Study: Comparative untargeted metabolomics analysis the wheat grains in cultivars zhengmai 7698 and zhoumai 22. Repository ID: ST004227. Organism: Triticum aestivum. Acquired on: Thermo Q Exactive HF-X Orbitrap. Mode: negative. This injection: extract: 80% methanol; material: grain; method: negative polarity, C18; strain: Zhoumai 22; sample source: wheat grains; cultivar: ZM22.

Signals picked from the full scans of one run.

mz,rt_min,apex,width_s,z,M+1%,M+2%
417.228,8.14,1.6e6,10,1,32,-
146.997,8.15,2.8e6,154,-,-,-
220.146,8.15,2.2e6,4,-,-,-
407.203,8.17,5.0e6,4,1,21,-
475.190,8.17,3.0e6,4,1,20,-
543.178,8.17,2.3e6,4,1,28,-
353.231,8.17,1.8e6,11,-,-,-
175.959,8.17,1.6e6,153,-,-,-
611.166,8.17,1.4e6,4,-,-,-
285.244,8.18,6.1e6,11,-,-,-
306.919,8.18,3.3e6,62,-,-,-
747.412,8.18,2.0e6,5,1,50,-
431.244,8.19,7.6e6,4,1,25,-
399.218,8.19,5.0e6,5,-,-,-
499.232,8.19,3.0e6,5,-,-,-
521.213,8.19,1.6e6,4,1,26,-
269.212,8.20,5.6e6,5,1,18,8
337.200,8.20,1.5e6,5,1,26,-
857.341,8.21,1.7e6,5,1,40,-
225.007,8.21,1.3e6,7,-,-,-
789.354,8.22,3.7e6,5,1,41,-
397.135,8.22,2.4e6,5,1,22,-
499.191,8.22,1.6e6,6,1,26,-
294.953,8.22,1.5e6,130,-,-,-
391.260,8.23,2.8e6,5,1,23,-
431.203,8.23,2.2e6,6,1,24,-
317.210,8.23,1.8e6,6,-,-,-
311.184,8.24,7.0e6,4,1,17,-
446.906,8.26,7.4e6,63,-,-,-
158.978,8.26,3.6e6,181,-,-,-
310.931,8.27,9.5e6,154,1,8,-
421.333,8.27,9.5e6,18,1,30,5
277.144,8.27,4.7e6,5,1,21,-
345.132,8.27,2.6e6,4,1,16,-
339.254,8.30,1.9e6,5,-,-,-
593.274,8.31,2.2e6,6,1,32,-
601.323,8.32,1.9e6,5,1,32,-
647.329,8.32,1.6e6,5,-,-,-
381.196,8.33,3.1e6,5,1,24,-
841.144,8.33,1.8e6,6,1,36,-
909.131,8.33,1.4e6,5,-,-,-
399.218,8.34,5.9e6,5,1,30,-
637.181,8.34,5.4e6,5,1,24,-
617.477,8.34,4.7e6,3,1,35,-
705.169,8.34,4.2e6,5,1,23,-
527.263,8.34,3.3e6,5,1,28,-
355.202,8.34,2.8e6,5,1,20,29
773.156,8.34,2.7e6,6,1,34,-
685.464,8.34,2.1e6,3,-,-,-
631.164,8.34,2.0e6,5,1,23,-
563.177,8.34,1.9e6,5,1,25,-
753.452,8.34,1.6e6,3,1,39,-
459.275,8.35,6.6e6,5,1,27,-
377.162,8.35,3.3e6,5,1,22,-
427.201,8.35,2.6e6,5,1,31,-
495.189,8.35,2.6e6,5,1,20,-
559.313,8.36,9.3e6,5,1,29,6
595.290,8.37,1.5e6,5,-,-,-
297.236,8.39,2.2e6,3,-,-,-
527.286,8.41,1.9e6,5,1,40,-
505.258,8.42,7.0e6,6,1,28,-
379.156,8.42,2.4e6,8,1,23,-
811.398,8.42,2.1e6,9,1,47,-
238.931,8.42,2.0e6,48,-,-,-
342.265,8.43,3.3e6,5,1,20,-
577.269,8.43,1.8e6,5,1,35,-
424.247,8.45,2.4e6,5,1,26,-
269.212,8.46,7.4e6,5,1,17,-
502.294,8.46,5.6e6,5,1,26,-
337.200,8.46,2.9e6,5,1,24,-
540.235,8.46,2.6e6,5,1,24,-
279.164,8.46,2.5e6,5,1,18,-
630.303,8.46,2.3e6,5,1,29,-
765.392,8.46,2.2e6,11,-,-,-
608.223,8.46,1.4e6,5,-,-,-
698.291,8.46,1.4e6,5,1,27,-
518.253,8.47,6.2e6,5,1,28,-
542.250,8.48,9.1e6,5,1,30,5
223.028,8.48,6.9e6,5,-,-,-
239.060,8.48,3.5e6,5,-,-,-
165.040,8.48,2.8e6,6,-,-,-
678.226,8.48,2.2e6,5,1,29,-
484.306,8.48,1.5e6,10,1,29,-
610.238,8.49,2.7e6,5,1,31,-
649.345,8.49,2.2e6,5,1,34,-
149.009,8.49,1.6e6,5,-,-,-
786.844,8.51,1.7e6,91,-,-,-
385.939,8.51,2.3e6,64,-,-,-
859.356,8.52,5.5e6,5,1,40,16
745.364,8.52,3.6e6,5,1,34,-
463.283,8.52,3.5e6,4,-,-,-
713.353,8.52,2.7e6,5,1,39,34
371.259,8.52,1.6e6,5,1,27,-
284.223,8.52,1.5e6,4,-,-,-
253.093,8.52,1.4e6,5,-,-,-
271.228,8.53,9.0e6,4,1,16,-
397.135,8.53,9.0e6,5,1,18,-
513.307,8.53,5.6e6,5,1,26,-
279.233,8.53,5.4e6,5,1,18,-
415.146,8.53,4.0e6,4,1,17,-
